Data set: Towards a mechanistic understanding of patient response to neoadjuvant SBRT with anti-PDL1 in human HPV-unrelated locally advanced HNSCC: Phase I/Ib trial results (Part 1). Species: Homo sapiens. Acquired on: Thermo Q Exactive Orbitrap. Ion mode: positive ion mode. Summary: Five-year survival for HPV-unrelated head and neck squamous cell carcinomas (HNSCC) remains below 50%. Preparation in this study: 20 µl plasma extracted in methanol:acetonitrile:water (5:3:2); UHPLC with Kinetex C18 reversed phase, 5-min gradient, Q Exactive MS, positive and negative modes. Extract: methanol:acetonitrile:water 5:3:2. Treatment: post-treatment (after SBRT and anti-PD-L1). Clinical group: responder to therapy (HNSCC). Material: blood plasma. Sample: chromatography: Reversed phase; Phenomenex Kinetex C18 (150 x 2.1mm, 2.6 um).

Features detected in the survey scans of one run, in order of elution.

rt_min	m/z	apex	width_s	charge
1.76	377.063	2.3e5	2	-
1.76	94.046	2.3e5	3	-
1.76	112.018	1.6e5	4	-
1.76	156.991	1.4e5	4	-
1.76	280.154	1.4e5	1	-
1.76	195.993	1.3e5	3	-
1.76	111.519	1.3e5	3	-
1.76	140.079	1.2e5	2	-
1.76	208.039	1.1e5	2	-
1.76	123.041	1.0e5	4	-
1.76	158.003	1.0e5	3	-
1.76	81.521	1.0e5	3	-
1.76	135.102	9.6e4	3	-
1.76	99.081	8.7e4	4	-
1.76	224.011	8.6e4	2	-
1.76	283.086	8.6e4	2	-
1.76	213.983	7.8e4	2	-
1.76	82.066	7.3e4	4	-
1.76	217.107	6.8e4	2	-
1.76	137.096	6.5e4	6	-
1.76	645.818	5.5e4	1	-
1.76	115.964	4.0e4	2	-
1.76	160.133	3.0e5	1	-
1.76	312.064	2.5e5	2	-
1.76	520.332	1.7e5	1	-
1.76	325.071	1.7e5	2	-
1.76	196.017	1.2e5	3	-
1.76	114.128	1.1e5	1	-
1.76	213.112	8.6e4	2	-
1.76	85.085	7.2e4	3	-
1.76	152.995	6.8e4	5	-
1.76	245.136	6.4e4	1	-
1.76	258.170	5.9e4	1	-
1.76	226.012	5.2e4	2	-
1.76	164.067	5.1e4	2	-
1.76	190.050	4.8e4	4	-
1.76	188.128	3.5e4	2	-
1.77	248.091	1.7e5	1	-
1.77	171.076	1.1e5	2	-
1.77	123.081	3.0e5	4	-
1.77	141.091	2.5e5	3	-
1.77	150.980	1.9e5	2	-
1.77	91.055	1.3e5	1	-
1.77	110.522	1.2e5	4	-
1.78	163.057	2.2e5	1	-
1.78	241.203	1.5e5	1	-
1.78	193.143	1.1e5	1	-
1.78	759.858	2.5e5	1	-
1.80	274.092	2.5e5	4	-
1.80	366.139	1.8e5	2	-
1.80	292.102	1.5e5	3	-
1.80	204.087	1.3e5	2	-
1.81	195.022	2.9e5	3	-
1.81	257.149	2.6e5	2	-
1.82	119.061	2.9e5	3	-
1.82	112.040	2.5e5	3	-
1.82	126.037	2.5e5	3	-
1.82	197.038	2.3e5	3	-
1.82	112.022	2.3e5	2	-
1.82	134.985	2.1e5	2	-
1.82	239.059	2.0e5	2	-
1.82	168.011	2.0e5	2	-
1.82	172.133	3.1e5	2	-
1.82	124.051	3.1e5	3	-
1.82	210.033	2.9e5	3	-
1.82	219.122	2.8e5	10	-
1.82	492.992	2.7e5	3	-
1.82	180.059	2.6e5	3	-
1.82	165.031	2.0e5	7	-
1.82	295.050	1.9e5	3	-
1.82	120.068	1.9e5	2	-
1.82	161.082	1.8e5	2	-
1.82	500.095	1.8e5	2	-
1.82	181.043	1.7e5	2	-
1.82	123.081	1.6e5	5	-
1.82	100.051	1.6e5	2	-
1.83	155.107	2.0e5	4	-
1.83	181.086	2.0e5	2	-
1.83	94.046	1.9e5	7	-
1.84	137.096	2.8e5	2	-
1.84	271.165	2.7e5	2	-
1.84	251.185	2.7e5	2	-
1.84	304.175	2.5e5	12	-
1.84	589.792	2.5e5	4	-
1.84	158.118	2.0e5	3	-
1.84	556.173	1.8e5	9	-
1.84	214.144	1.8e5	3	-
1.84	390.111	1.7e5	3	-
1.84	69.046	1.6e5	9	-
1.84	109.102	1.5e5	5	-
1.84	227.154	1.5e5	2	-
1.84	72.082	1.4e5	5	-
1.84	116.107	1.0e5	8	-
1.84	183.102	1.0e5	3	-
1.84	481.157	9.2e4	5	-
1.84	195.138	8.4e4	5	-
1.84	614.776	1.7e5	5	-
1.84	139.018	1.4e5	5	-
1.84	193.122	1.3e5	3	-
1.84	144.102	1.2e5	5	-
